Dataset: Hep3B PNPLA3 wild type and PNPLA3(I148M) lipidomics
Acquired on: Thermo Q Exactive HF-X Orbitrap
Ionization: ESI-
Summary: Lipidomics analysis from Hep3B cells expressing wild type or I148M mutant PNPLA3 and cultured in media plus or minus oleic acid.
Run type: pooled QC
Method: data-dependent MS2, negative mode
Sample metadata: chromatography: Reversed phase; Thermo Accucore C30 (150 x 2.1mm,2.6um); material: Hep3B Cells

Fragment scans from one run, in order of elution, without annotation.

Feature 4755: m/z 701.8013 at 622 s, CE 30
67.9540:39 72.9309:45 106.9494:43 163.1731:52 176.0368:41 180.8623:49 193.9592:48 302.8204:86 302.8414:100 308.7245:40 413.0715:49 486.2594:54 631.7321:44 632.0126:48

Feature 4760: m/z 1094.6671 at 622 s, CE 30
219.2597:19 240.8305:21 269.9606:19 282.2944:18 302.8266:100 373.0647:22 703.2066:45 893.8198:25

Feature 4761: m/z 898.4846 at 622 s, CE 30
249.9238:40 301.2170:66 302.8188:100 302.8408:78 404.7540:39 528.6984:43 703.2058:61 892.5649:45

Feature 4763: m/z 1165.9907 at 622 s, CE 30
192.7773:20 302.8375:100 319.9746:26 338.3939:21 708.6450:39 1011.4764:23

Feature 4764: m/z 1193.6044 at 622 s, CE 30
93.9541:37 100.1358:37 106.1276:44 116.9902:38 136.8465:46 197.9249:40 253.8316:38 287.8009:40 288.9202:44 302.8398:98 369.2870:44 432.9406:45 587.8923:51 646.8708:44 702.7835:100 1059.5350:48

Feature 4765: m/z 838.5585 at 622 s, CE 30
62.0591:48 189.2355:32 193.9843:25 267.2334:50 281.7717:34 302.8270:100 303.2330:55 394.6589:32 583.9724:30 591.4781:31

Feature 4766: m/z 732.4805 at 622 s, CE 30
62.0800:22 69.0375:28 72.9595:22 78.0635:23 152.9951:32 186.9476:24 255.2327:58 302.8344:100 406.6870:29 431.3892:26 478.6561:28 520.3027:24 701.6910:46

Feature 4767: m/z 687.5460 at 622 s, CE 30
52.9429:24 66.9056:24 78.9581:33 152.1521:25 168.0426:100 264.2439:28 267.2832:25 271.1034:28 302.8194:50 302.8387:44 499.9430:30 687.5438:70

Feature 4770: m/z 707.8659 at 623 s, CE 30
62.0782:44 70.0120:40 103.0122:35 110.8988:39 185.0898:40 199.8916:43 205.9958:35 211.9603:41 301.7152:54 302.8213:100 302.8410:68 303.1461:40 320.2025:36 329.7744:37 389.2508:38 612.9172:42 626.5150:57 702.6772:59

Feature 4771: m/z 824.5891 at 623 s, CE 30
66.0116:4 138.1644:4 168.0424:10 203.1801:7 214.9386:13 224.0283:4 224.0691:5 255.2327:94 257.2276:31 301.2171:100 302.2256:4 302.8354:5 303.2333:6 456.2049:4 480.3086:6

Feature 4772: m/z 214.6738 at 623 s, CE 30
51.7833:82 62.1097:100 71.2621:90 99.2313:86 104.1977:93 114.1048:90 121.3354:87 129.7802:91 162.2345:91

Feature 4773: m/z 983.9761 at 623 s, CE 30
94.0877:20 98.9802:19 122.8677:25 302.8286:100 302.8483:27 343.9424:21 377.2280:24 381.3790:22 396.4565:21 462.2177:26 462.3427:25 604.8179:27 704.0491:24 935.3099:23

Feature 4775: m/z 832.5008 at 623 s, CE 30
82.9354:29 142.1009:24 214.2510:100 214.2634:48 230.1773:26 302.8268:34 311.7665:29 334.9758:27 435.0443:24 566.0043:29 804.6841:27

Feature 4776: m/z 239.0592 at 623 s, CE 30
62.0777:18 66.9236:12 151.1122:13 154.0631:15 195.1383:40 218.8004:12 223.0278:100

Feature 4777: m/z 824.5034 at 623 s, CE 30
59.0127:6 62.0606:6 97.0524:3 168.0424:9 203.1799:8 224.0683:7 249.1623:3 255.2328:86 257.2270:31 288.2701:4 301.2170:100 302.8251:15 347.7831:4 356.7688:4 480.3100:7 579.0417:5 651.3445:4 690.7531:4 754.4857:4

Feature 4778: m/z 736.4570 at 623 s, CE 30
59.9680:3 62.0658:5 101.0612:3 140.0109:17 144.9550:3 196.0375:8 203.1798:9 239.7856:4 255.2327:100 257.2271:29 293.2114:3 301.2173:81 302.8255:11 336.3035:3 452.2781:8 525.7905:4 552.7000:3 697.4307:4 702.1450:4

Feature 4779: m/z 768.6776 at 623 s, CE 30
59.9894:34 302.8190:72 302.8402:100 309.8871:45 359.0433:35 361.9985:39 363.7537:36 375.3135:38 450.6691:45 523.8219:43 578.3125:41 596.9172:43 704.4294:41

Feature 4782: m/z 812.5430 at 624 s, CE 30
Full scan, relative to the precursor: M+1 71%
56.8924:18 62.0529:24 196.9151:23 204.9113:19 215.9108:18 241.2171:68 302.8372:59 303.2334:100 757.6631:20 784.6537:23

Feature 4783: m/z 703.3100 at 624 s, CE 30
62.0643:50 65.0970:27 65.9852:30 94.9900:29 101.1145:31 189.9422:30 199.9742:27 222.1781:30 241.2167:36 302.8365:100 443.6754:33 613.2085:35 656.3257:35

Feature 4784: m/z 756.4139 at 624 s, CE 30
82.0703:17 139.1664:15 157.8884:18 164.7977:15 212.9661:100 302.8281:21 337.4142:16 404.1780:16 423.5195:14 489.6994:20

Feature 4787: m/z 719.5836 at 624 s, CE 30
55.9316:21 61.0162:26 62.0203:23 62.0570:31 101.8524:20 145.9700:25 207.2442:23 222.8611:22 287.0911:23 302.8307:100 324.7937:23 346.6903:25 350.1093:24 380.2849:22 403.4642:22 426.4774:23 431.4974:29 562.7833:38 614.3675:26 701.2231:33 703.1087:27

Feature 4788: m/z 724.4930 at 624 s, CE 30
57.9118:31 62.0771:35 79.8950:29 112.0473:36 125.0887:31 168.9954:30 174.8223:33 241.2168:37 302.8215:100 302.8419:50 303.2329:73 377.2458:42 701.9639:56

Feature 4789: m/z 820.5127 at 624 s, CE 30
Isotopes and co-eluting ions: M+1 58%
72.9007:25 93.0831:28 152.9951:38 166.7964:24 175.9405:24 212.0215:26 215.1474:93 215.1581:26 269.2484:100 297.0821:28 302.8321:28 377.3824:33 486.5098:28 585.5292:25 598.0479:26

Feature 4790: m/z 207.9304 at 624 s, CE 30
62.0914:100 83.3835:47 87.9239:57 110.0579:47 160.4910:52 160.4992:51

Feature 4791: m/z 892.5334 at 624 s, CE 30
62.0848:26 62.0899:39 115.9067:26 266.1372:25 302.8173:61 302.8391:100 318.2245:29 324.3735:27 343.0859:31 383.3779:30 392.0823:32 431.4181:29 659.2200:29 702.9095:48 771.6793:31

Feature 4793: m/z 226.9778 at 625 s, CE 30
56.0388:4 62.0241:4 68.9946:18 112.9844:100 210.7776:9 210.7899:31

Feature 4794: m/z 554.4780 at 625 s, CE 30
50.9554:36 54.0502:35 60.9115:40 214.9444:100 231.1279:36 240.0745:37 286.0831:34 302.8249:44 312.1103:30 321.8477:34 473.3675:33

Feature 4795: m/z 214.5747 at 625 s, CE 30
104.0728:92 109.0147:89 127.0638:100

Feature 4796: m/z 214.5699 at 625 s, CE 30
62.0801:100 92.9397:65 127.0160:66 174.8975:58 180.8571:63

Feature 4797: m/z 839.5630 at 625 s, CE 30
62.0782:37 62.0802:29 84.9953:30 87.0679:27 141.9846:26 302.8198:100 302.8419:77 690.5085:34
